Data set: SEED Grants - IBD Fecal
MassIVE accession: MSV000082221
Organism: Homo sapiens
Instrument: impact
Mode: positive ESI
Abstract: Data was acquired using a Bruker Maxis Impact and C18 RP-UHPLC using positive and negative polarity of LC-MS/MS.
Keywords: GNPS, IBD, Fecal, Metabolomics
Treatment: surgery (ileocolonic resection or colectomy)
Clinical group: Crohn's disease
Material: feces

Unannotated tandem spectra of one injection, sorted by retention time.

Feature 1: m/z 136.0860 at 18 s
- 121.066 : 144
- 119.035 : 1000
- 110.036 : 824
- 103.056 : 111
- 94.042 : 167
- 91.055 : 352
- 82.044 : 104

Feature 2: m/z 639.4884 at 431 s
- 639.488 : 272
- 377.243 : 21
- 376.248 : 92
- 375.243 : 569
- 359.236 : 25
- 358.234 : 232
- 357.232 : 1000
- 355.215 : 17
- 341.226 : 19
- 340.224 : 124
- 339.221 : 574
- 322.215 : 17
- 321.210 : 88

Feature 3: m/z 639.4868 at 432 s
- 639.486 : 256
- 376.248 : 148
- 375.244 : 452
- 358.233 : 191
- 357.232 : 1000
- 340.226 : 66
- 339.222 : 617
- 321.212 : 74

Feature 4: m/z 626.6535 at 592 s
- 625.043 : 70
- 624.034 : 631
- 623.033 : 1000
- 622.037 : 47
- 559.017 : 46
- 541.013 : 144
- 540.010 : 43
- 479.993 : 42
- 478.990 : 39
- 476.991 : 66
- 456.991 : 51
- 413.981 : 30
- 394.978 : 31
- 287.948 : 32
- 190.903 : 101

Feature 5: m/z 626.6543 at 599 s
- 625.036 : 68
- 624.033 : 729
- 623.032 : 1000
- 622.024 : 55
- 560.023 : 24
- 559.021 : 56
- 542.010 : 54
- 541.012 : 107
- 540.008 : 39
- 478.989 : 43
- 477.992 : 38
- 476.990 : 33
- 455.988 : 33
- 393.962 : 50
- 351.960 : 30
- 331.962 : 22
- 269.943 : 29
- 190.904 : 70

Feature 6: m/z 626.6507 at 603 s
- 625.040 : 101
- 624.032 : 810
- 623.032 : 1000
- 622.025 : 43
- 559.022 : 59
- 542.008 : 68
- 541.009 : 151
- 540.008 : 40
- 479.990 : 36
- 478.993 : 74
- 477.986 : 55
- 476.993 : 74
- 416.972 : 36
- 413.989 : 33
- 395.968 : 36
- 393.973 : 36
- 331.957 : 43
- 190.900 : 82

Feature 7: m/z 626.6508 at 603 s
- 625.034 : 105
- 624.033 : 703
- 623.032 : 1000
- 622.021 : 42
- 559.018 : 71
- 541.995 : 49
- 541.009 : 138
- 540.006 : 53
- 478.988 : 62
- 477.995 : 62
- 477.001 : 46
- 475.994 : 35
- 457.979 : 38
- 456.994 : 51
- 413.975 : 37
- 291.932 : 36
- 269.935 : 35
- 190.903 : 140

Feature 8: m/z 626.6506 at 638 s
- 625.034 : 123
- 624.034 : 872
- 623.032 : 1000
- 622.025 : 45
- 560.022 : 29
- 559.017 : 95
- 542.009 : 62
- 541.012 : 138
- 478.997 : 56
- 477.982 : 47
- 477.001 : 49
- 456.990 : 42
- 455.984 : 26
- 415.977 : 38
- 393.973 : 31
- 373.966 : 26
- 351.960 : 29
- 190.902 : 40

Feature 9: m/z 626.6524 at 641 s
- 625.038 : 106
- 624.035 : 830
- 623.032 : 1000
- 622.041 : 55
- 560.019 : 27
- 559.018 : 36
- 542.009 : 79
- 541.011 : 120
- 540.002 : 62
- 478.993 : 29
- 477.996 : 39
- 477.001 : 39
- 456.984 : 47
- 416.978 : 29
- 351.959 : 27
- 290.926 : 29
- 287.949 : 32
- 190.899 : 43
